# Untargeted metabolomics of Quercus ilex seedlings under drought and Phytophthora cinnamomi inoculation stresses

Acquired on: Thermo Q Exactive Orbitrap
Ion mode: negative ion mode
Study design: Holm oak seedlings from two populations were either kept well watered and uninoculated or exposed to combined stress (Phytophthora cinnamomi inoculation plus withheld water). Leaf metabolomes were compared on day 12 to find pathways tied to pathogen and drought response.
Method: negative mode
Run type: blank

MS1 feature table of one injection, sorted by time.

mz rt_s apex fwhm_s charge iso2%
96.972 297 6.6e5 5 - -
99.926 297 4.2e5 7 - -
96.973 297 3.1e5 2 - -
377.867 298 4.1e5 238 - -
112.995 298 2.3e5 5 - -
96.966 298 2.1e5 5 - -
130.944 299 2.8e6 3 - -
110.976 299 1.9e6 10 - -
99.926 299 4.0e5 4 - -
144.923 300 1.8e6 5 - -
118.927 300 6.9e5 9 - -
113.556 300 9.2e5 4 - -
78.959 301 3.4e6 5 - -
130.944 301 3.0e6 1 - -
102.957 301 8.8e5 38 - -
75.009 301 6.1e5 5 - -
159.030 301 2.1e5 9 - -
168.989 301 3.1e5 54 - -
96.960 301 6.4e5 17 - -
112.420 302 1.0e6 2 - -
130.944 302 3.1e6 3 - -
144.923 303 1.7e6 2 - -
118.927 303 6.8e5 13 - -
212.979 303 1.7e5 27 - -
122.024 303 1.6e5 14 - -
75.009 304 5.5e5 6 - -
110.976 304 1.7e6 4 - -
112.418 304 5.4e5 3 - -
144.923 305 1.8e6 3 - -
130.944 305 3.0e6 2 - -
78.959 306 3.3e6 3 - -
101.934 306 1.2e6 26 - -
89.024 306 1.1e6 9 - -
113.555 306 1.0e6 1 - -
99.926 306 5.0e5 5 - -
116.933 306 1.6e5 5 - -
112.946 307 2.7e5 3 - -
110.976 308 1.8e6 4 - -
112.999 308 2.4e5 5 - -
113.570 308 1.6e5 12 - -
112.419 309 1.1e6 2 - -
99.926 309 4.4e5 7 1 -
130.944 310 3.1e6 2 - -
112.421 310 8.1e5 3 - -
112.419 311 1.1e6 4 - -
113.556 311 1.1e6 4 - -
78.959 312 3.2e6 2 - -
112.417 313 2.5e5 2 - -
78.959 313 3.3e6 1 - -
144.923 313 2.0e6 10 - -
113.556 313 1.2e6 5 - -
118.927 314 6.3e5 3 - -
126.905 314 6.9e5 110 - -
112.419 316 7.8e5 2 - -
89.024 316 1.0e6 3 - -
113.554 316 5.8e5 2 - -
112.421 316 5.6e5 4 - -
112.947 316 3.9e5 2 - -
117.929 317 2.5e6 3 - -
99.926 317 4.8e5 6 - -
144.923 317 2.0e6 3 - -
118.927 317 7.0e5 1 - -
75.009 317 5.5e5 164 - -
184.957 317 1.8e5 108 - -
307.891 318 2.3e5 73 - -
118.927 318 5.6e5 1 - -
89.024 319 9.9e5 4 - -
110.976 319 1.9e6 12 - -
101.934 320 1.2e6 10 - -
254.101 321 6.0e5 3 - -
284.090 321 1.7e5 3 - -
113.011 321 1.6e5 12 - -
118.927 321 6.3e5 4 - -
117.929 322 2.4e6 4 - -
207.012 322 2.0e5 6 - -
99.926 322 4.3e5 2 - -
112.946 322 3.9e5 4 - -
112.995 322 2.6e5 2 - -
89.024 322 1.0e6 10 - -
113.555 323 3.8e5 3 - -
112.421 323 3.7e5 3 - -
117.929 324 2.6e6 3 - -
112.404 324 1.6e5 20 - -
110.976 325 2.1e6 4 - -
78.959 325 3.2e6 2 - -
99.926 326 4.9e5 4 - -
144.923 326 2.1e6 5 - -
146.025 326 2.2e5 35 - -
159.066 326 1.7e5 4 - -
112.418 327 4.3e5 2 - -
117.929 327 2.5e6 3 - -
110.976 327 1.9e6 3 - -
113.555 327 9.8e5 3 - -
113.025 328 8.1e5 2 - -
112.420 328 9.5e5 3 - -
96.966 328 2.4e5 9 - -
112.419 329 8.2e5 2 - -
110.976 330 2.2e6 3 - -
266.882 330 2.8e5 187 - -
287.038 330 1.9e5 49 - -
112.982 331 2.9e6 3 1 -
113.556 331 8.1e5 4 - -
89.024 332 9.7e5 3 - -
112.420 332 9.3e5 5 - -
222.916 332 2.4e5 9 - -
144.923 332 2.1e6 8 - -
118.927 333 6.3e5 4 - -
117.929 333 2.6e6 8 - -
112.418 333 7.0e5 3 - -
190.014 333 5.7e5 73 - -
99.926 333 5.0e5 8 - -
101.024 334 8.5e5 89 - -
102.957 334 8.3e5 4 - -
346.886 334 1.6e5 30 - -
89.024 334 1.1e6 3 - -
118.927 334 6.0e5 2 - -
113.556 334 9.3e5 9 - -
113.571 334 1.7e5 28 - -
78.959 335 3.2e6 1 - -
303.913 335 5.7e5 318 - -
116.933 335 1.6e5 4 - -
118.927 336 6.9e5 7 - -
195.064 336 1.6e5 7 - -
78.959 337 2.9e6 2 - -
101.934 337 1.3e6 16 - -
112.405 337 1.7e5 23 - -
110.976 338 1.9e6 2 - -
433.041 338 2.0e5 5 - -
116.924 338 1.6e5 57 - -
78.959 339 3.2e6 2 - -
173.082 339 7.8e5 7 - -
112.419 340 8.3e5 8 - -
113.558 340 6.4e5 2 - -
144.923 340 2.1e6 8 - -
78.959 341 3.1e6 4 - -
113.571 341 1.6e5 5 - -
117.929 341 2.6e6 6 - -
99.926 341 4.7e5 3 - -
89.024 342 9.8e5 17 1 -
117.929 343 2.4e6 1 - -
78.959 344 3.1e6 2 - -
117.929 344 2.5e6 4 - -
144.923 344 2.1e6 2 - -
118.927 344 6.3e5 2 - -
112.420 345 5.7e5 3 - -
115.921 346 2.3e6 84 - -
99.926 346 5.2e5 2 - -
113.558 346 5.4e5 8 - -
127.076 346 2.1e5 4 - -
113.555 347 2.7e5 4 - -
171.066 347 1.3e6 4 1 -
78.959 347 2.9e6 3 - -
110.976 348 2.1e6 11 - -
112.405 348 1.7e5 22 - -
447.057 349 2.3e5 4 - -
113.571 349 1.7e5 27 - -
112.419 349 4.1e5 3 - -
144.923 350 2.1e6 5 - -
118.927 351 6.6e5 7 - -
300.999 351 4.7e5 4 1 -
113.557 351 4.7e5 3 - -
375.878 352 2.0e5 42 - -
117.929 353 2.6e6 6 - -
144.923 353 2.2e6 4 - -
99.926 353 5.6e5 7 - -
116.933 353 1.6e5 2 - -
101.934 353 1.5e6 15 - -
112.946 353 3.6e5 20 - -
89.024 354 9.5e5 5 - -
306.898 354 2.7e5 138 - -
96.966 354 2.2e5 9 - -
118.927 354 6.7e5 2 - -
227.913 354 2.9e5 43 - -
248.947 355 1.6e5 2 - -
118.927 356 6.1e5 1 - -
144.923 356 2.4e6 12 - -
110.976 356 2.3e6 10 - -
78.959 357 3.0e6 3 - -
117.929 357 2.7e6 8 - -
113.556 357 8.7e5 8 - -
101.934 358 1.5e6 3 - -
99.926 358 5.0e5 4 - -
329.838 358 1.6e5 32 - -
227.092 359 4.0e5 3 - -
96.966 359 1.8e5 5 - -
112.418 359 6.8e5 5 - -
253.144 359 2.9e5 4 - -
113.559 359 1.6e5 2 - -
101.934 360 1.7e6 2 - -
89.024 360 1.0e6 5 - -
78.959 360 3.1e6 4 - -
222.951 360 2.4e5 58 - -
112.419 362 8.5e5 4 - -
113.557 362 7.7e5 2 - -
117.929 362 2.6e6 1 - -
112.959 363 1.8e5 19 - -
113.011 363 1.7e5 8 - -
113.556 363 7.3e5 2 - -
112.419 363 7.1e5 3 - -
113.000 364 1.7e5 7 - -
101.934 364 1.7e6 5 - -
118.927 364 7.7e5 12 - -
113.557 364 6.9e5 5 - -
112.418 364 6.7e5 3 - -
213.056 365 6.2e5 4 1 -
113.024 365 8.3e5 7 - -
248.974 365 1.7e5 7 - -
113.555 366 4.1e5 2 - -
116.933 366 2.0e5 6 - -
110.976 367 2.6e6 9 - -
112.420 367 6.2e5 2 - -
78.959 367 2.9e6 6 - -
144.923 367 2.4e6 2 - -
117.929 367 2.8e6 6 - -
102.957 367 9.5e5 34 - -
173.082 367 2.9e5 7 - -
115.921 368 2.2e6 3 1 -
101.934 369 1.8e6 4 - -
118.927 369 6.7e5 2 - -
78.959 370 2.9e6 3 - -
99.926 371 5.6e5 12 - -
112.418 371 5.4e5 5 - -
113.571 371 1.6e5 12 - -
118.927 371 7.5e5 5 - -
248.973 371 1.7e5 4 - -
144.923 372 2.4e6 10 - -
78.959 372 3.0e6 2 - -
89.024 372 9.9e5 3 - -
112.404 373 1.7e5 26 - -
78.959 373 2.9e6 4 - -
112.419 373 9.8e5 4 - -
262.880 373 1.6e5 91 - -
99.926 374 5.4e5 3 - -
113.556 374 1.0e6 5 - -
261.134 374 3.3e5 3 - -
112.420 374 6.0e5 2 - -
116.933 374 1.8e5 8 - -
248.973 374 1.7e5 5 - -
101.934 375 1.7e6 4 - -
117.929 375 2.7e6 5 - -
113.011 375 1.8e5 7 - -
110.976 376 2.7e6 11 - -
115.921 376 2.7e6 2 - -
211.098 376 2.0e5 9 - -
112.419 377 8.4e5 1 - -
112.419 378 5.9e5 2 - -
117.929 378 2.7e6 4 - -
118.927 378 7.0e5 4 - -
78.959 378 2.9e6 2 - -
102.957 378 9.4e5 12 - -
113.556 378 8.5e5 5 - -
219.951 379 3.8e5 226 - -
101.934 379 1.7e6 7 - -
197.963 379 1.1e6 232 - -
113.570 379 1.6e5 5 - -
112.418 380 5.8e5 3 - -
78.959 381 2.8e6 4 - -
113.555 381 5.0e5 2 - -
112.421 381 4.8e5 3 - -
118.927 381 7.3e5 5 - -
117.929 382 2.7e6 1 - -
179.035 382 3.9e5 152 - -
112.419 383 1.0e6 5 - -
113.556 383 1.0e6 4 - -
248.973 383 2.1e5 5 - -
116.933 383 1.8e5 9 - -
118.927 384 7.2e5 10 - -
113.026 385 4.3e5 8 - -
128.035 385 2.1e5 27 - -
101.934 387 1.8e6 3 - -
112.990 387 2.3e6 17 - -
78.959 388 2.6e6 1 - -
78.959 389 3.0e6 5 - -
101.934 389 1.8e6 3 - -
209.079 389 7.8e5 3 - -
112.995 389 3.2e5 4 - -
117.929 389 3.0e6 7 - -
89.024 389 1.1e6 27 - -
112.418 389 7.8e5 3 - -
244.897 389 2.6e5 22 - -
277.067 389 2.3e5 3 - -
101.934 390 1.7e6 1 - -
145.087 390 7.3e5 3 - -
289.934 390 4.4e5 212 - -
248.973 390 2.0e5 3 - -
113.556 391 7.3e5 2 - -
96.966 391 2.0e5 10 - -
99.926 392 5.9e5 6 - -
112.421 392 2.3e5 6 - -
211.918 392 2.1e5 118 - -
112.419 393 1.1e6 2 - -
113.556 393 1.0e6 2 - -
110.976 394 2.8e6 17 - -
101.934 394 1.9e6 2 - -
171.103 394 9.1e5 5 1 -
116.933 394 1.8e5 7 - -
118.927 394 6.7e5 4 - -
117.929 395 2.5e6 1 - -
211.098 395 1.4e6 3 1 -
279.085 396 2.4e5 3 - -
101.934 396 1.9e6 2 - -
99.926 396 6.4e5 3 - -
116.933 396 2.0e5 6 - -
248.973 396 1.9e5 2 - -
118.927 398 7.0e5 4 - -
113.570 398 1.7e5 11 - -
101.934 398 1.8e6 2 - -
112.419 398 8.6e5 2 - -
78.959 398 2.6e6 2 - -
144.923 398 2.6e6 2 - -
112.417 399 4.8e5 1 - -
99.926 399 6.3e5 3 - -
161.036 399 1.6e5 4 - -
78.959 399 2.6e6 3 - -
101.934 399 1.8e6 1 - -
101.934 400 1.9e6 2 - -
112.418 400 6.8e5 1 - -
101.934 401 1.9e6 2 - -
113.557 401 6.8e5 7 - -
112.420 402 6.7e5 3 - -
248.973 403 2.2e5 4 - -
118.927 404 7.3e5 5 - -
99.926 404 6.6e5 4 - -
96.973 404 2.2e5 4 - -
101.934 405 2.0e6 5 - -
112.417 405 3.4e5 2 - -
116.933 406 1.9e5 6 - -
112.982 406 2.5e6 1 - -
118.927 407 6.5e5 2 - -
78.959 408 2.8e6 2 - -
96.960 408 3.8e5 51 - -
248.973 408 2.3e5 5 - -
150.983 408 2.0e5 150 - -
114.934 408 1.3e6 398 - -
99.926 408 6.9e5 2 - -
89.024 408 1.0e6 4 - -
117.929 409 2.9e6 5 - -
101.934 409 1.8e6 1 - -
101.934 410 1.9e6 2 - -
152.978 410 5.7e5 196 - -
115.921 411 3.4e6 41 - -
173.045 411 5.4e5 587 - -
113.557 411 6.5e5 5 - -
78.959 411 2.7e6 4 - -
118.927 411 8.0e5 5 - -
113.024 411 7.8e5 8 - -
297.119 411 2.1e5 21 - -
89.024 412 1.1e6 9 - -
112.978 412 4.6e5 2 - -
116.932 412 1.8e5 7 - -
112.989 412 2.3e6 10 - -
99.926 412 6.7e5 5 - -
112.982 413 2.7e6 9 - -
177.957 413 4.3e5 183 - -
96.966 413 1.7e5 7 - -
112.982 414 3.0e6 9 - -
113.556 414 6.1e5 3 - -
78.959 414 2.6e6 3 - -
101.934 415 2.0e6 4 - -
214.145 415 2.8e5 3 - -
101.934 416 2.1e6 4 - -
144.923 416 2.7e6 15 - -
118.927 417 7.4e5 7 - -
99.926 417 7.1e5 2 - -
102.957 417 1.1e6 46 - -
112.418 418 7.2e5 11 - -
113.555 418 7.3e5 2 - -
116.933 418 1.8e5 6 - -
113.571 419 1.8e5 9 - -
99.926 419 6.6e5 2 - -
113.558 419 5.9e5 3 - -
78.959 420 2.6e6 6 - -
89.024 420 9.9e5 4 - -
113.556 420 8.2e5 9 - -
112.419 420 8.1e5 5 - -
280.898 421 5.5e5 241 - -
110.976 421 3.1e6 23 - -
99.926 422 6.6e5 2 - -
112.982 422 2.9e6 5 - -
118.927 422 7.6e5 5 - -
593.130 422 2.5e5 3 1 -
117.929 423 2.8e6 5 - -
144.923 424 2.4e6 2 - -
99.926 425 7.1e5 13 - -
96.966 425 1.6e5 13 - -
78.959 425 2.5e6 2 - -
112.420 425 6.3e5 1 - -
112.418 427 7.4e5 5 - -
118.927 427 7.0e5 4 - -
113.553 427 2.2e5 3 - -
78.959 427 2.6e6 2 - -
371.901 427 5.8e5 247 - -
193.952 427 4.2e5 216 - -
113.558 427 4.2e5 1 - -
304.875 427 2.7e5 196 - -
101.934 428 2.3e6 11 - -
78.959 429 2.4e6 2 - -
113.571 429 1.7e5 11 - -
112.404 429 1.7e5 20 - -
89.024 429 1.0e6 9 - -
